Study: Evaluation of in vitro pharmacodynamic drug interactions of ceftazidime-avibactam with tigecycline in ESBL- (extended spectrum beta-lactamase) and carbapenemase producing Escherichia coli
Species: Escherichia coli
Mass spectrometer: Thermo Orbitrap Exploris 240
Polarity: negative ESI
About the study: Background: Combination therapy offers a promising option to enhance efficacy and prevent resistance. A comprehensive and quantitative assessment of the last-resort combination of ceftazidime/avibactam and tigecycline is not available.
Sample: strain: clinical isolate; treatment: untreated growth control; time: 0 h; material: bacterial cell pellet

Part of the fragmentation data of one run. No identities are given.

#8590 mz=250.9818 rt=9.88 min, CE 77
131.7275 91%
165.4376 95%
197.0531 100%

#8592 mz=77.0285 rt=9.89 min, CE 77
55.3457 3%
57.4931 3%
73.0459 4%
77.0286 100%

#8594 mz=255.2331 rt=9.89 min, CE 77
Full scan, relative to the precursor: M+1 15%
98.8319 5%
255.2330 100%

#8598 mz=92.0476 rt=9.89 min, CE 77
44.7392 10%
47.6796 11%
55.2942 8%
65.0146 18%
65.7784 11%
92.0475 100%

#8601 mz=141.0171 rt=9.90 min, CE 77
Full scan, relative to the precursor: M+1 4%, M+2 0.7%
59.0139 100%

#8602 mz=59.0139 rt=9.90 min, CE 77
56.6665 38%
59.0140 100%

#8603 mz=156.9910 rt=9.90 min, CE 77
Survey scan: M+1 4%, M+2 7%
42.2822 5%
42.7063 5%
47.3602 4%
59.0139 100%
89.5325 4%
114.5653 5%

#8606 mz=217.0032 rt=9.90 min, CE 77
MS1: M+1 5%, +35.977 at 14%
52.0341 7%
59.0139 100%
71.7468 6%
72.7556 7%
73.2833 7%
96.5745 7%
97.1623 6%
122.4981 6%
162.2746 6%
174.9923 28%

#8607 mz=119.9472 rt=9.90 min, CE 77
41.2943 5%
61.9884 100%
80.4885 6%
92.0140 5%

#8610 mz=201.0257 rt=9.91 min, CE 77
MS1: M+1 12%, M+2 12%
59.0139 100%
157.0360 9%
201.0268 8%

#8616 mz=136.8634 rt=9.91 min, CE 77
40.8363 6%
41.8853 6%
49.4097 7%
70.4303 5%
113.6365 6%
136.8631 100%

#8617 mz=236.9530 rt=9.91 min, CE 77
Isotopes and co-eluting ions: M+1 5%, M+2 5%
56.8795 11%
59.0139 21%
75.4223 12%
99.9261 32%
110.6392 11%
115.4372 11%
116.9286 100%
155.5817 11%

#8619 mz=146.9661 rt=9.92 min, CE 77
61.9885 100%

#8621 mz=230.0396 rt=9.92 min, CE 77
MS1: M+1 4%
61.9885 100%
127.0518 8%
145.0625 13%

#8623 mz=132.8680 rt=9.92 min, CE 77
41.7763 2%
44.1318 2%
52.4025 3%
60.7151 2%
81.7170 3%
97.9886 2%
99.4170 2%
113.9121 2%
131.1953 2%
132.8681 100%

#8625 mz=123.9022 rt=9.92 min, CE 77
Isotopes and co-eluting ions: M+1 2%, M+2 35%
59.8786 4%
67.6912 4%
76.3906 5%
94.0303 5%
120.4446 4%
123.9023 100%

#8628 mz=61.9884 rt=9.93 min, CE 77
45.9936 6%
61.9885 100%

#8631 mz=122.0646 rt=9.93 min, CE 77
61.9885 56%
76.0315 100%
122.0650 22%

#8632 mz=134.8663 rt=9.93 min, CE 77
75.0088 4%
100.4239 3%
134.8656 100%

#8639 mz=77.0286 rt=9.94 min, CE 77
52.5040 7%
59.4665 7%
77.0287 100%

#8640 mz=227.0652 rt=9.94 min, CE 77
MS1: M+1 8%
117.0255 10%
127.0516 36%
145.0622 100%

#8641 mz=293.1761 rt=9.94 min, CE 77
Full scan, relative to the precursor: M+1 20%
220.1482 52%
221.0328 15%
221.1555 100%
236.1061 71%
274.8831 18%

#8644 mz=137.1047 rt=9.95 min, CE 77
136.8630 100%
137.1049 61%

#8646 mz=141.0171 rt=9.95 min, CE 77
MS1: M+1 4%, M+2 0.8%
59.0139 100%

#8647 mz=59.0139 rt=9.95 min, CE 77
59.0139 100%

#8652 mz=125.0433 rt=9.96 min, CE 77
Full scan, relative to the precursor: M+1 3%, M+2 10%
59.0139 100%

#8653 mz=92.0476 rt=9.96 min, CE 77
65.0149 12%
77.0504 9%
92.0475 100%

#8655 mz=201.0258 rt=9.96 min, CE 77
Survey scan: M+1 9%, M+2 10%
59.0139 100%
157.0357 6%
201.0257 11%

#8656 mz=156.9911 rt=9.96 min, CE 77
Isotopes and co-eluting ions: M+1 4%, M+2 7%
42.6935 4%
59.0140 100%
72.3906 5%
119.2227 4%
120.4218 4%

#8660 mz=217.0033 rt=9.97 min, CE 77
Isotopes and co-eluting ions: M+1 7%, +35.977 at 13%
59.0139 100%
76.0343 5%
82.8211 5%
174.9931 21%
177.5910 5%

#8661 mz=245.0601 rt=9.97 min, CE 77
61.9885 43%
67.7008 10%
71.6082 9%
75.3122 9%
95.3417 12%
160.0826 100%
160.4552 10%
170.6293 9%

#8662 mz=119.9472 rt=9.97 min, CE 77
49.4894 7%
56.4652 8%
58.3708 9%
61.9884 100%

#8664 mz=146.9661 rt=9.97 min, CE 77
61.9885 100%

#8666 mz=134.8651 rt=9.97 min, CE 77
68.8801 2%
80.9542 2%
134.8655 100%

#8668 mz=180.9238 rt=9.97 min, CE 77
41.0146 18%
83.0253 100%
112.9226 21%
175.0691 19%

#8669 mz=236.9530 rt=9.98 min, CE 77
59.0140 16%
99.9260 41%
116.9286 100%
166.1018 13%

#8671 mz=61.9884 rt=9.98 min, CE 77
45.9935 7%
61.9885 100%

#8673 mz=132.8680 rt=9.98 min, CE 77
52.5934 2%
57.1753 2%
58.4168 2%
70.4404 2%
124.3170 3%
132.8681 100%

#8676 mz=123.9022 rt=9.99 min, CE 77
44.0685 4%
59.0141 14%
61.9436 5%
123.9022 100%

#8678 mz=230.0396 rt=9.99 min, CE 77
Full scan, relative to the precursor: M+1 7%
61.9885 100%
103.0603 16%
145.0630 26%
211.1892 17%

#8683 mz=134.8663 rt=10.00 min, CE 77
72.0680 2%
75.0090 3%
134.8656 100%

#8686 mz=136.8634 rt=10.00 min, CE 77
51.9845 5%
61.0248 7%
93.0354 6%
136.8631 100%

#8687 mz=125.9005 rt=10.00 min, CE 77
46.6417 6%
49.0413 6%
49.0441 5%
62.1516 6%
125.9001 100%

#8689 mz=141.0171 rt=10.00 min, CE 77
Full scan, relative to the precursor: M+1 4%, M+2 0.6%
59.0140 100%

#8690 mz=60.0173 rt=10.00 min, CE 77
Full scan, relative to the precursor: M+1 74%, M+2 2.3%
60.0173 100%

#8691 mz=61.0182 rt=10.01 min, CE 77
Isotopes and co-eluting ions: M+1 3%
53.0130 1%
61.0182 100%

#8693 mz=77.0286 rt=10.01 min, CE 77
77.0286 100%

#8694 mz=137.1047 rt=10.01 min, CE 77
43.8011 11%
69.2325 11%
120.7050 11%
137.1050 100%

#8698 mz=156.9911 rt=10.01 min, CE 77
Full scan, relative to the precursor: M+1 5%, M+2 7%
59.0140 100%
86.9832 4%
112.9232 4%

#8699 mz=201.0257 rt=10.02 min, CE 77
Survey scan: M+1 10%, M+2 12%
59.0139 100%
157.0361 5%
201.0264 6%

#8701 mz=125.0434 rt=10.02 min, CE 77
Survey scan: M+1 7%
59.0140 100%

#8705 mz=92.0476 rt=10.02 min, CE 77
61.5082 11%
65.0149 25%
92.0476 100%

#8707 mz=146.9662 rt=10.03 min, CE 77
61.9885 100%

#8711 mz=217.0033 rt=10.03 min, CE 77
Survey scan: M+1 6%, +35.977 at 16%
59.0139 100%
80.9160 6%
165.1148 7%
174.9936 27%
217.0023 10%

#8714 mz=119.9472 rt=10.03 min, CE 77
49.0115 9%
61.9885 100%
74.9945 10%

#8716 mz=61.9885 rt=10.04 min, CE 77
45.9936 7%
61.9885 100%

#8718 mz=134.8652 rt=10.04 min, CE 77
75.0089 2%
134.8656 100%

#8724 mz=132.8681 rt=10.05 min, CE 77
44.7850 2%
64.4649 2%
74.5402 2%
92.3424 2%
106.5645 2%
132.8681 100%

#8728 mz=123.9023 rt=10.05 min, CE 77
41.9989 4%
59.0141 9%
80.9422 5%
93.0453 4%
123.9024 100%

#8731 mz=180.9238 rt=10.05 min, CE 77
83.0255 100%
112.9227 16%
114.4739 15%
180.9231 35%

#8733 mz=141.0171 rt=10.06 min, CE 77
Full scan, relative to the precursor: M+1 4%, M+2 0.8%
59.0140 100%

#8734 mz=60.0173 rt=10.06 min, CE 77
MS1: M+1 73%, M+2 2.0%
60.0173 100%

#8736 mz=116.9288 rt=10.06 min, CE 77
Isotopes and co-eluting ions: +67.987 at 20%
59.0138 7%
64.2205 7%
99.9263 26%
116.9288 100%

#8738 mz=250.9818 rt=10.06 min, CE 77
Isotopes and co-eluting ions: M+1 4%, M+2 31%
50.4861 100%
51.2715 90%
73.5222 79%
135.7714 96%
247.0134 96%

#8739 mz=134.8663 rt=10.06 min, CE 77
75.0088 5%
134.8656 100%

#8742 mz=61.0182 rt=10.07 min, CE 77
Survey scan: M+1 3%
61.0182 100%

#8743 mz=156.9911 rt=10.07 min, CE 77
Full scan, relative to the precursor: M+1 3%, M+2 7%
54.9587 5%
59.0140 100%
104.0805 5%
112.9227 7%

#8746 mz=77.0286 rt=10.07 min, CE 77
62.1477 12%
62.5777 12%
77.0287 100%

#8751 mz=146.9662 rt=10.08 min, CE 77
61.9885 100%

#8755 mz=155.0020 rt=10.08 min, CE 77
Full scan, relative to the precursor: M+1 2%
76.9706 100%

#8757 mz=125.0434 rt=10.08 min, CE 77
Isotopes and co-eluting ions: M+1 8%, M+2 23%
45.0500 12%
48.2396 11%
49.3998 11%
49.8630 11%
55.9187 11%
59.0140 100%
74.2112 11%
76.1792 11%
91.4326 12%

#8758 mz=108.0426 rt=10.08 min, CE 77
77.0287 100%
108.0427 39%

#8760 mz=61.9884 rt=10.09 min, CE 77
45.9935 6%
61.9885 100%

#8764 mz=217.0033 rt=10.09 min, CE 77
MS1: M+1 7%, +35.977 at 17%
59.0139 100%
74.1585 6%
120.1610 5%
174.9924 29%
